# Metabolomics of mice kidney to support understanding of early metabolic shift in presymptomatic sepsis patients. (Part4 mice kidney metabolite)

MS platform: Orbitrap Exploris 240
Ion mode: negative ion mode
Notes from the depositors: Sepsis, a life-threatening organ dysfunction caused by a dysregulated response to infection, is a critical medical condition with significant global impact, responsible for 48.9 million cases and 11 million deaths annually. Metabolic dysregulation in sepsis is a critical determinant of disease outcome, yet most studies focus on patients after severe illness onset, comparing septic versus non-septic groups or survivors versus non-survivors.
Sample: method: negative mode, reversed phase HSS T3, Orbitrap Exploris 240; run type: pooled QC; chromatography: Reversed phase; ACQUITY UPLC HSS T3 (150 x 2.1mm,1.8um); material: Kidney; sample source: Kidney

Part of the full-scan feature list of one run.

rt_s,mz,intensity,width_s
422,452.182,1.6e5,3
422,427.160,9.6e4,3
422,435.192,7.9e4,3
422,519.208,6.1e4,5
422,374.212,3.4e5,3
422,488.205,1.7e5,3
422,660.808,1.1e5,3
422,476.201,9.1e4,3
422,408.214,8.8e4,3
422,439.293,8.2e4,5
422,398.185,7.7e4,3
422,303.102,7.4e4,3
422,410.189,6.9e4,3
422,228.124,6.8e4,4
423,217.108,2.7e5,4
423,822.404,1.4e5,3
423,559.242,7.5e4,4
423,225.008,6.8e4,3
423,334.036,5.6e4,3
424,557.331,4.5e5,3
424,812.376,8.6e4,3
424,157.087,7.4e4,3
424,890.391,7.4e4,3
424,204.030,6.4e4,3
424,443.215,6.1e4,3
424,839.395,5.8e4,3
424,901.416,2.9e5,3
424,405.215,1.4e5,3
424,463.220,1.2e5,3
424,376.224,1.2e5,6
424,392.183,8.8e4,4
424,182.989,8.7e4,7
424,514.325,6.9e4,3
424,285.080,6.2e4,3
425,555.301,1.4e5,3
425,584.292,7.7e4,3
425,348.193,6.3e4,3
426,483.238,3.4e5,3
426,144.045,3.3e5,3
426,510.257,2.3e5,3
426,447.261,1.8e5,4
426,836.411,1.1e5,2
426,363.166,1.0e5,3
426,230.986,1.0e5,3
426,255.087,9.8e4,3
426,287.056,8.7e4,3
426,470.299,7.6e4,5
426,852.378,6.1e4,3
426,754.407,5.6e4,5
426,406.198,5.6e4,3
426,493.267,2.9e5,3
426,227.093,2.9e5,3
426,261.134,2.8e5,3
426,378.203,1.4e5,3
426,184.098,9.2e4,3
426,506.245,8.1e4,3
427,656.295,1.1e5,2
427,796.909,9.4e4,3
427,578.280,9.0e4,3
427,574.347,7.3e4,3
427,642.334,6.8e4,2
427,564.317,6.5e4,3
427,605.299,6.3e4,3
427,197.082,6.2e4,3
427,214.108,6.0e4,3
428,541.281,4.4e5,3
428,505.303,2.9e5,3
428,568.299,2.8e5,3
428,551.309,1.9e5,3
428,843.902,1.9e5,3
428,564.286,1.9e5,3
428,443.287,9.3e4,3
428,546.342,6.5e4,3
428,556.335,6.4e4,3
428,473.298,6.4e4,5
429,627.299,8.7e4,3
430,486.207,3.3e5,3
430,408.191,8.6e4,3
430,435.209,7.9e4,3
430,908.455,7.1e4,3
430,356.255,3.1e5,7
430,832.426,2.7e5,3
430,498.330,2.0e5,3
430,470.249,1.1e5,7
430,875.467,8.0e4,4
430,644.298,7.8e4,3
430,116.035,7.3e4,2
430,219.066,5.8e4,3
431,490.217,2.0e5,3
431,342.240,1.0e5,3
431,388.246,9.1e4,3
431,195.103,8.1e4,3
432,527.270,1.6e5,3
432,789.345,1.3e5,3
432,721.357,1.2e5,3
432,727.332,8.5e4,2
432,738.347,6.9e4,3
432,415.236,6.9e4,3
432,141.092,6.3e4,3
432,711.328,5.8e4,3
432,449.254,9.9e4,3
432,459.283,8.8e4,3
432,413.277,7.6e4,5
432,476.273,6.9e4,3
432,143.935,6.7e4,17
433,243.124,1.5e5,5
433,335.111,1.1e5,3
433,529.250,1.0e5,5
433,543.265,7.1e4,5
433,451.233,6.5e4,4
433,415.256,6.5e4,4
434,774.420,9.0e4,3
434,575.270,8.3e4,3
434,631.331,7.1e4,3
434,211.098,3.4e5,4
434,406.198,2.2e5,3
434,255.066,1.7e5,3
434,183.005,1.2e5,3
434,167.108,8.3e4,3
435,185.082,1.7e5,4
435,935.489,1.3e5,3
435,249.032,1.3e5,3
435,597.325,7.9e4,3
435,925.459,7.4e4,3
436,484.153,2.9e5,3
436,390.240,2.2e5,4
436,299.935,3.5e5,3
436,301.931,1.3e5,3
436,247.963,1.1e5,3
436,471.283,8.1e4,3
436,299.096,7.1e4,3
437,224.027,3.2e5,3
437,225.025,2.2e5,3
437,125.097,2.1e5,3
437,482.056,1.7e5,2
437,209.080,1.3e5,3
437,270.020,1.1e5,3
437,332.020,1.1e5,3
437,242.038,1.0e5,3
437,803.916,9.6e4,3
437,243.036,9.5e4,3
437,328.026,5.7e4,4
438,186.114,2.6e5,3
438,329.927,1.8e5,3
438,571.297,1.4e5,3
438,503.309,1.1e5,3
438,493.280,9.7e4,3
438,287.044,9.7e4,3
438,225.008,7.8e4,3
438,331.924,7.8e4,3
438,457.303,7.2e4,3
438,844.383,5.8e4,3
438,510.330,5.6e4,3
440,503.251,2.5e5,3
440,555.301,1.8e5,3
440,487.314,1.3e5,3
440,348.051,1.2e5,3
440,477.286,1.2e5,3
440,441.308,8.5e4,3
440,338.023,7.1e4,3
440,271.166,7.1e4,3
440,402.261,2.2e5,3
440,356.255,2.1e5,3
440,717.394,1.5e5,2
440,392.232,1.1e5,3
440,470.249,6.6e4,3
441,734.410,1.1e5,3
441,145.087,6.5e4,3
442,214.145,2.2e5,3
442,303.145,5.9e4,3
442,271.061,1.8e5,3
442,656.295,1.4e5,3
442,834.441,8.0e4,3
442,542.303,7.3e4,3
443,253.192,3.6e5,3
443,236.096,2.8e5,3
443,253.051,1.7e5,3
443,199.098,1.3e5,5
443,357.196,9.6e4,3
443,371.255,7.5e4,3
444,255.062,8.9e4,3
444,241.039,4.1e5,3
444,757.381,3.3e5,3
444,224.027,2.7e5,3
444,69.493,2.3e5,2
444,225.025,1.7e5,3
444,375.932,1.7e5,3
444,74.605,1.5e5,3
444,241.073,1.0e5,3
444,225.008,9.5e4,3
444,357.966,8.2e4,3
444,242.038,7.0e4,3
444,377.929,6.8e4,3
445,287.198,2.5e5,3
445,185.082,1.1e5,4
446,309.101,4.1e5,3
446,101.934,2.9e5,9
446,210.077,6.4e4,3
448,299.027,2.8e5,4
448,431.030,6.0e4,3
